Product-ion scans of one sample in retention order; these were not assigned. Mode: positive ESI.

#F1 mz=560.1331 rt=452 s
mass/charge,INTENSITY
560.1342,100.0
358.0789,30.8
374.1105,19.4
295.1944,15.4
305.0277,15.4
251.1255,15.2
130.0961,15.0
223.0586,14.5
147.1147,14.3
413.1681,14.3
283.1720,13.6
525.3910,12.5
226.0629,12.3
373.1136,12.3
372.1138,12.1
403.2745,11.8
229.0408,11.2
357.3281,11.2
289.0104,10.9
485.3526,10.7
425.3426,10.0
135.0967,9.6
267.1646,9.2
224.0657,8.3
301.0621,7.6
444.3441,7.4
426.3362,7.1
508.1128,6.9

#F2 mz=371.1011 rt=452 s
mass/charge,INTENSITY
355.0722,100.0
285.0145,49.1
356.0758,44.7
268.9794,33.7
121.1010,27.5
269.9907,26.7
152.0033,26.0
324.3134,23.8
369.2269,20.1
241.1877,19.8
250.9551,19.0
313.2767,16.8
247.2451,15.4
332.1285,15.4
338.3265,14.6
353.3085,13.5
254.8309,11.0
333.2742,9.2
303.0232,4.8

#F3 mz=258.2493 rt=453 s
mass/charge,INTENSITY
258.2533,100.0
103.0793,30.0
256.2612,28.3
214.9867,26.3
241.1419,25.8
89.0512,23.7
109.1000,19.2
181.1665,17.5

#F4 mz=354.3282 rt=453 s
mass/charge,INTENSITY
331.3020,100.0
332.3067,25.4
313.2968,22.7
333.3052,9.6
349.3174,8.7
129.0774,6.7
131.0878,6.2
314.3004,5.6
155.1161,5.5
97.0442,5.4
350.3256,5.0
121.0678,4.9
113.0754,4.8
115.0761,4.7
95.0872,4.6
227.1874,4.6
295.2692,4.5
111.1157,4.4
187.1107,4.4
221.1123,4.4
117.0703,4.2
352.0865,4.1
211.1773,3.8
315.0760,3.8
195.2096,3.6
99.0622,3.5
97.0976,3.1
177.1322,3.1

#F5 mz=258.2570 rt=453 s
mass/charge,INTENSITY
121.1046,100.0
117.0898,60.9
129.0907,60.9
173.1576,58.3
188.1716,58.3
86.1023,57.4
135.1140,56.5
127.1476,49.6
139.1120,49.6
112.0780,46.1
95.0861,42.6
121.0853,42.6
239.0641,41.7
145.1202,38.3
201.1854,28.7

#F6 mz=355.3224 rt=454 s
mass/charge,INTENSITY
331.3012,100.0
355.3231,42.4
313.2898,27.9
332.3050,26.5
117.0718,13.0
349.3137,12.6
314.2921,12.4
131.0947,11.2
95.0158,9.1
353.2793,7.5
251.2735,6.9
350.3182,6.5
191.0147,6.3
163.1155,5.9
147.0741,5.9
135.0452,5.6
113.0939,5.4
87.0259,5.3
97.0060,5.2
275.2350,5.1
351.3138,5.1
100.0660,4.9
183.1396,4.8
321.3140,4.8
153.1670,4.7
335.2977,4.7
165.1677,4.6
319.3024,4.6

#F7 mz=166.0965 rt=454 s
mass/charge,INTENSITY
166.0989,100.0
125.0778,12.8
120.0754,6.0
124.0783,4.8

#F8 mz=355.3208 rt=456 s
mass/charge,INTENSITY
331.3011,100.0
355.3238,28.2
332.3076,26.0
313.2946,8.7
117.0777,8.4
99.0613,6.4
319.2979,5.7
95.0858,5.5
100.0612,4.7
139.1436,4.2
213.2019,4.1
253.2309,4.1
132.0965,3.8
135.0799,3.8
353.2800,3.8
178.0542,3.7
333.3040,3.7
349.3126,3.7
127.0893,3.6
162.1357,3.3
172.0841,3.3
235.1913,3.3
321.3137,3.1
350.3076,2.9
337.3106,2.9
325.3354,2.8
330.2887,2.7
315.2840,2.7

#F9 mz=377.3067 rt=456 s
mass/charge,INTENSITY
377.3035,100.0
317.1709,25.5
335.2572,20.2
261.1731,17.7
359.3647,16.1
361.0068,16.1
279.2018,11.5
251.1515,5.3

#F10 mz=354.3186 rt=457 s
mass/charge,INTENSITY
354.3172,100.0
331.3032,85.4
313.2910,17.7
332.3100,16.5
314.2905,6.8
349.3127,6.0
139.1453,5.0
117.0730,4.5
131.0912,4.3
79.0200,3.4
177.1649,3.3
87.0267,3.2
145.1024,2.9
175.1118,2.8
309.3293,2.7
350.3107,2.7
229.1311,2.6
133.1007,2.5
334.2991,2.5
147.0840,2.1
189.1196,2.1
234.2014,2.1
271.2437,2.1
303.2744,2.1
127.1137,2.0
93.0369,2.0
139.0808,1.9
295.2866,1.8

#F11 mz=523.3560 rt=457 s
mass/charge,INTENSITY
523.3607,100.0
521.3461,22.8
163.0508,11.4
165.1141,9.8
181.1502,9.7
107.0453,9.3
505.2943,9.3
168.0489,9.1
103.0391,9.0
209.0752,9.0
211.0940,8.3
203.1913,7.9
267.1127,7.8
293.2921,7.6
225.0420,6.7
393.2003,6.7
364.2524,5.9
353.2724,5.5
425.2869,5.5
450.2662,3.4
163.1475,3.3
338.7599,3.1
234.7372,2.8
177.1166,2.6
198.9221,2.1

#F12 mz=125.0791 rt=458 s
mass/charge,INTENSITY
124.0874,100.0
125.0730,34.7
125.0866,29.1
124.0366,27.2
125.0428,6.4

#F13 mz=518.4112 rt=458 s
mass/charge,INTENSITY
313.2739,100.0
245.1369,69.4
227.1261,64.4
246.1435,36.8
245.1811,31.8
483.3563,28.3
480.3309,26.7
289.1476,26.4
515.2363,26.0
516.3800,25.6
314.2829,24.8
134.0907,22.9
171.1068,22.5
361.1791,21.3
156.0123,20.5
481.3429,18.6
189.1026,17.4
243.1154,15.5
337.2663,14.7
196.9843,14.3
244.1245,13.6
399.7753,13.2
125.0920,12.8
265.1057,12.8
479.4844,10.1
235.1333,9.7
482.3589,8.9
403.2036,5.4

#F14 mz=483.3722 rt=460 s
mass/charge,INTENSITY
95.0825,100.0
123.1153,99.0
189.1130,85.9
227.1242,83.1
126.0967,56.1
124.0498,44.8
171.1001,44.8
463.3703,43.0
418.2239,39.2
245.1390,38.3
339.0325,37.4
412.8965,36.4
445.3812,31.8
479.4609,29.9
356.3185,27.1
425.3372,21.5
467.3861,20.6
109.0911,14.0

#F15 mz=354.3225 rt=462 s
mass/charge,INTENSITY
331.3027,100.0
354.3203,65.9
113.0768,10.2
111.1171,8.9
131.0889,8.8
332.3008,8.8
147.0823,8.6
313.2863,8.1
314.3073,7.2
117.0748,7.0
95.0149,6.5
333.2959,6.2
295.2836,6.0
211.2455,5.7
97.0462,5.2
101.0350,5.2
349.3170,5.2
222.0593,5.1
266.0583,4.9
271.2477,4.7
311.2855,4.5
334.0093,4.4
271.9804,4.1
285.2603,3.9
265.2346,2.4

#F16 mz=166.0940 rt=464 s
mass/charge,INTENSITY
166.0976,100.0
124.0888,20.8
85.0411,10.1
125.0886,9.8
84.0400,7.5
120.0789,3.9
140.0852,1.3

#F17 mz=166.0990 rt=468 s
mass/charge,INTENSITY
124.0860,100.0
120.0773,26.4
110.0607,25.2
125.0733,24.4
149.0798,11.6

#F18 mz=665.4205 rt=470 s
mass/charge,INTENSITY
665.4255,100.0
117.0923,22.5
171.1050,14.3
663.4307,14.3
115.0747,13.1
169.0832,12.6
168.1106,10.4
233.1596,10.4
628.4249,10.1
643.5801,10.1
273.0971,9.7
494.1486,9.7
501.3075,9.4
118.0860,8.9
279.2274,8.7
415.2756,8.7
473.2615,8.7
209.1153,8.4
478.3409,7.8
455.3369,7.7
662.4653,7.5
227.1251,7.3
153.0089,6.8
341.1157,6.8
466.3296,6.8
383.2435,6.7
646.5889,6.5
321.2997,6.3

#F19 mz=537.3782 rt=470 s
mass/charge,INTENSITY
537.3719,100.0
97.1041,30.3
535.3804,26.8
109.0607,19.9
299.2487,19.9
188.1098,19.6
481.2792,18.3
356.0859,13.6
340.1862,12.0
184.1377,10.7
393.2966,10.7
268.1083,10.1
327.0732,10.1
344.2146,8.8
535.2006,7.9
278.0555,7.3
260.1499,6.6
265.1032,6.3
191.0967,5.0

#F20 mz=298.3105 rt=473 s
mass/charge,INTENSITY
298.3075,100.0
279.2402,20.3
81.0737,18.6
249.0583,12.2
252.8707,10.8
251.1210,9.6
219.0932,5.2

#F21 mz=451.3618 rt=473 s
mass/charge,INTENSITY
391.3369,100.0
247.1721,99.0
189.1627,92.8
449.3403,87.5
163.1520,83.9
187.1452,75.9
201.1605,75.9
248.1892,62.5
216.1788,61.6
261.1751,58.9
269.2292,51.8
97.0266,50.0
214.1651,49.1
268.2119,49.1
342.2841,47.3
413.2675,47.3
236.1427,46.4
241.1917,46.4
295.2403,46.4
168.0297,45.5
233.1844,45.5
109.1025,44.6
309.8069,43.7
159.1218,42.8
255.2141,41.9
331.2926,41.1
188.1538,40.2
416.0485,40.2

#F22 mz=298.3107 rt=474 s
mass/charge,INTENSITY
298.3067,100.0
173.1749,15.3
257.2534,15.3
135.0755,13.6
281.1378,11.3
260.9834,10.1
237.0693,9.9
263.2338,8.7
263.1908,5.6

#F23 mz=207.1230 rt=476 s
mass/charge,INTENSITY
207.1218,100.0
166.0976,37.5
150.0737,32.1
165.1195,15.6

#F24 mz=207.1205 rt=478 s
mass/charge,INTENSITY
207.1220,100.0
165.1211,12.6
188.1143,11.7
166.0921,8.4
124.0867,7.1
166.0638,5.1

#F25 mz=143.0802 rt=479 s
mass/charge,INTENSITY
101.0722,100.0
143.0816,31.4
75.7211,8.6

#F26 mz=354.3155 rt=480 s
mass/charge,INTENSITY
331.3019,100.0
354.3182,84.5
332.3055,23.8
313.2895,19.1
349.3116,11.4
131.0861,11.1
113.0786,9.5
117.0718,8.3
350.3197,6.5
314.2930,6.4
333.3053,6.0
245.2253,5.8
148.0866,5.0
149.0942,4.3
125.1014,3.6
125.1374,3.3
111.0631,3.1
147.0852,3.0
97.0529,3.0
292.1797,3.0
79.0247,2.9
99.0620,2.9
167.1802,2.8
209.1713,2.8
230.1371,2.8
77.0061,2.6
115.0520,2.6
295.1922,2.5

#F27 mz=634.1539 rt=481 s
mass/charge,INTENSITY
634.1496,100.0
303.0562,30.3
357.0730,22.7
350.3442,15.5
373.0997,15.3
374.1000,15.3
289.1800,14.9
339.2458,14.3
299.0790,14.1
632.4567,13.9
300.0580,13.4
353.2326,13.4
449.1490,12.8
300.0835,12.2
232.1326,11.8
619.4321,11.8
436.1964,11.1
163.1474,10.9
208.0287,10.9
413.2667,10.9
327.1446,10.7
221.0839,10.5
371.1060,10.3
460.2628,10.3
479.3505,10.3
219.2001,10.1
242.0719,10.1
285.0179,10.1

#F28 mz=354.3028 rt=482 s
mass/charge,INTENSITY
331.3029,100.0
332.3048,30.2
117.0748,14.8
313.2982,10.5
95.0159,8.8
349.3135,7.1
113.0761,6.2
314.3032,5.2
96.0885,4.9
145.1055,4.8
271.2491,4.7
303.2840,4.5
333.3009,4.5
147.0804,3.9
93.0351,3.6
135.0815,3.6
97.0232,3.5
161.0953,3.4
77.0054,3.3
338.3095,3.3
91.0375,3.2
335.2946,3.0
131.0923,3.0
128.0959,2.8
257.2227,2.6
350.3138,2.2
132.0857,2.2
251.2793,2.1

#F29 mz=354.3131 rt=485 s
mass/charge,INTENSITY
331.3007,100.0
354.3159,61.7
313.2923,40.2
332.3033,21.9
350.3211,11.7
314.3054,9.0
97.0468,8.0
129.0757,7.7
165.0974,7.4
117.0738,7.3
312.8839,7.3
131.0903,6.9
113.0295,6.4
251.2686,5.9
345.3165,5.7
136.0856,4.9
227.1285,4.7
183.1797,4.6
180.1116,3.9
135.0861,3.8
222.0479,3.5
163.1127,3.3
107.0510,3.1
113.0773,3.1
349.2832,3.1
349.3118,3.1
335.2699,2.5
169.9255,2.2

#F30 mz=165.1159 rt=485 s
mass/charge,INTENSITY
165.1129,100.0
124.0884,89.5
138.0267,11.6
148.0900,10.3

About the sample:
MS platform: maXis
Run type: blank
Title: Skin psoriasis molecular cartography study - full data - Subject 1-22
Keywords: Skin, Psoriasis
Accession: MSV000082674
